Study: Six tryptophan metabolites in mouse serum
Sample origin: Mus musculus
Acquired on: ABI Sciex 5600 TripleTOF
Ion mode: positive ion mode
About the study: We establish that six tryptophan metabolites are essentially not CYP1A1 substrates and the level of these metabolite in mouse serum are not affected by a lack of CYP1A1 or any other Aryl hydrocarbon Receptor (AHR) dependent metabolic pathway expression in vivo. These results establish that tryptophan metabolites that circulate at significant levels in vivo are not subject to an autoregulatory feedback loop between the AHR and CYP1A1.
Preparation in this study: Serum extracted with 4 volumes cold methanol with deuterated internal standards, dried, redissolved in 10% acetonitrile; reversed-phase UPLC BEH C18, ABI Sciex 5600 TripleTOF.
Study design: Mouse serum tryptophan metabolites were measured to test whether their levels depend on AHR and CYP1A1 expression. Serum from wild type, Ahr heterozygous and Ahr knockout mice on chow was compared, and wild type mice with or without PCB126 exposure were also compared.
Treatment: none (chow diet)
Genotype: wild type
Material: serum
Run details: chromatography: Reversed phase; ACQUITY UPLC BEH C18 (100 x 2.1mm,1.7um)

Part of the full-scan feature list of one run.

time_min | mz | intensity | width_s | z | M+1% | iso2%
7.12 | 655.7340 | 1.8e2 | 10 | - | - | -
7.12 | 516.8292 | 1.6e2 | 23 | - | - | -
7.12 | 618.7099 | 1.6e2 | 21 | - | - | -
7.12 | 810.9730 | 1.5e2 | 18 | - | - | -
7.12 | 656.4042 | 1.4e2 | 21 | - | - | -
7.12 | 837.9875 | 1.3e2 | 10 | - | - | -
7.12 | 287.1447 | 1.2e2 | 10 | - | - | -
7.12 | 737.9545 | 1.0e2 | 13 | 2 | 104 | -
7.17 | 269.1363 | 6.6e2 | 10 | - | - | -
7.17 | 594.8465 | 2.1e2 | 26 | - | - | -
7.17 | 525.3285 | 1.2e2 | 16 | 3 | 92 | -
7.25 | 391.2302 | 1.2e3 | 18 | - | - | -
7.25 | 865.0077 | 6.2e2 | 16 | 2 | 87 | -
7.25 | 767.1357 | 1.9e2 | 18 | - | - | -
7.25 | 572.8626 | 1.2e2 | 18 | - | - | -
7.30 | 83.0850 | 1.0e3 | 8 | - | - | -
7.30 | 255.0583 | 6.5e2 | 8 | - | - | -
7.30 | 760.9480 | 4.3e2 | 28 | 2 | 142 | -
7.30 | 53.0131 | 4.0e2 | 13 | - | - | -
7.30 | 936.5510 | 2.7e2 | 13 | - | - | -
7.30 | 929.5363 | 2.5e2 | 8 | - | - | -
7.30 | 297.1318 | 2.4e2 | 28 | - | - | -
7.30 | 562.3505 | 2.4e2 | 10 | - | - | -
7.30 | 922.0527 | 1.3e2 | 18 | - | - | -
7.34 | 816.4750 | 9.2e2 | 10 | 2 | 63 | -
7.34 | 140.0676 | 6.1e2 | 13 | - | - | -
7.34 | 824.9813 | 5.9e2 | 13 | - | - | -
7.34 | 920.5407 | 5.9e2 | 16 | 2 | 103 | -
7.34 | 235.0929 | 3.8e2 | 10 | - | - | -
7.34 | 880.0090 | 3.4e2 | 34 | - | - | -
7.34 | 162.0758 | 2.7e2 | 119 | - | - | -
7.34 | 293.1369 | 2.2e2 | 21 | - | - | -
7.34 | 599.3735 | 1.8e2 | 18 | - | - | -
7.38 | 705.4121 | 1.0e3 | 13 | 2 | 44 | -
7.38 | 253.1037 | 1.0e3 | 10 | - | - | -
7.38 | 880.5162 | 8.5e2 | 13 | - | - | -
7.38 | 863.1564 | 5.7e2 | 10 | - | - | -
7.38 | 913.5360 | 5.4e2 | 16 | - | - | -
7.38 | 405.2062 | 4.9e2 | 13 | - | - | -
7.38 | 229.1423 | 3.9e2 | 26 | - | - | -
7.38 | 683.4193 | 3.5e2 | 10 | - | - | -
7.38 | 636.7337 | 3.4e2 | 16 | - | - | -
7.38 | 327.1409 | 3.2e2 | 21 | - | - | -
7.38 | 766.8021 | 2.5e2 | 10 | - | - | -
7.38 | 331.0425 | 2.4e2 | 10 | - | - | -
7.43 | 157.0848 | 1.3e3 | 21 | - | - | -
7.43 | 273.1673 | 1.3e3 | 13 | - | - | -
7.43 | 109.1007 | 1.1e3 | 26 | - | - | -
7.43 | 155.1060 | 9.6e2 | 18 | - | - | -
7.43 | 976.0782 | 6.2e2 | 13 | 2 | 78 | -
7.43 | 872.0159 | 6.0e2 | 31 | 2 | 168 | -
7.43 | 111.0799 | 5.0e2 | 21 | - | - | -
7.43 | 991.0804 | 4.6e2 | 34 | 2 | 69 | -
7.43 | 936.0421 | 4.2e2 | 13 | - | - | -
7.43 | 804.4958 | 4.0e2 | 18 | - | - | -
7.43 | 278.1065 | 3.1e2 | 13 | - | - | -
7.43 | 167.1059 | 2.1e2 | 16 | - | - | -
7.43 | 603.3692 | 1.8e2 | 21 | - | - | -
7.47 | 928.0445 | 6.0e2 | 31 | 1 | 42 | -
7.47 | 872.0076 | 5.7e2 | 34 | - | - | -
7.47 | 335.1250 | 5.5e2 | 10 | - | - | -
7.47 | 991.5764 | 4.9e2 | 47 | - | - | -
7.47 | 983.0704 | 4.5e2 | 16 | - | - | -
7.47 | 934.5574 | 3.3e2 | 16 | 1 | 88 | -
7.47 | 190.9332 | 2.6e2 | 16 | - | - | -
7.47 | 799.1612 | 2.3e2 | 16 | - | - | -
7.51 | 197.1157 | 7.8e2 | 18 | - | - | -
7.56 | 287.0576 | 7.9e2 | 16 | - | - | -
7.56 | 641.3997 | 4.0e2 | 13 | - | - | -
7.56 | 817.4769 | 3.8e2 | 26 | - | - | -
7.56 | 820.8704 | 2.4e2 | 41 | - | - | -
7.60 | 946.5502 | 8.4e2 | 16 | - | - | -
7.60 | 927.5460 | 5.5e2 | 21 | 1 | 91 | -
7.60 | 413.2688 | 5.1e2 | 13 | - | - | -
7.60 | 391.2840 | 4.0e2 | 280 | - | - | -
7.60 | 900.1946 | 3.9e2 | 31 | - | - | -
7.60 | 253.1418 | 3.1e2 | 26 | - | - | -
7.60 | 974.8989 | 2.7e2 | 23 | - | - | -
7.60 | 208.9425 | 2.2e2 | 16 | - | - | -
7.60 | 887.5316 | 1.9e2 | 21 | - | - | -
7.64 | 139.1106 | 9.9e2 | 16 | - | - | -
7.64 | 983.0824 | 5.5e2 | 16 | 2 | 163 | -
7.64 | 797.4852 | 3.2e2 | 23 | - | - | -
7.64 | 436.2591 | 3.0e2 | 16 | - | - | -
7.64 | 678.0930 | 2.4e2 | 16 | 3 | 156 | -
7.64 | 984.5778 | 2.4e2 | 21 | - | - | -
7.64 | 430.3025 | 2.1e2 | 13 | - | - | -
7.64 | 60.0440 | 1.3e2 | 124 | - | - | -
7.69 | 811.4737 | 5.5e2 | 10 | - | - | -
7.69 | 880.8454 | 4.7e2 | 13 | - | - | -
7.69 | 918.1983 | 4.1e2 | 10 | - | - | -
7.69 | 299.1472 | 2.9e2 | 13 | - | - | -
7.69 | 765.9694 | 2.8e2 | 18 | - | - | -
7.69 | 769.7222 | 2.1e2 | 28 | 2 | 151 | -
7.69 | 752.4701 | 1.8e2 | 21 | - | - | -
7.73 | 155.1052 | 8.8e2 | 10 | - | - | -
7.73 | 821.5069 | 4.3e2 | 26 | - | - | -
7.73 | 825.5043 | 4.2e2 | 13 | - | - | -
7.73 | 361.2200 | 4.0e2 | 21 | - | - | -
7.73 | 825.7543 | 3.6e2 | 13 | - | - | -
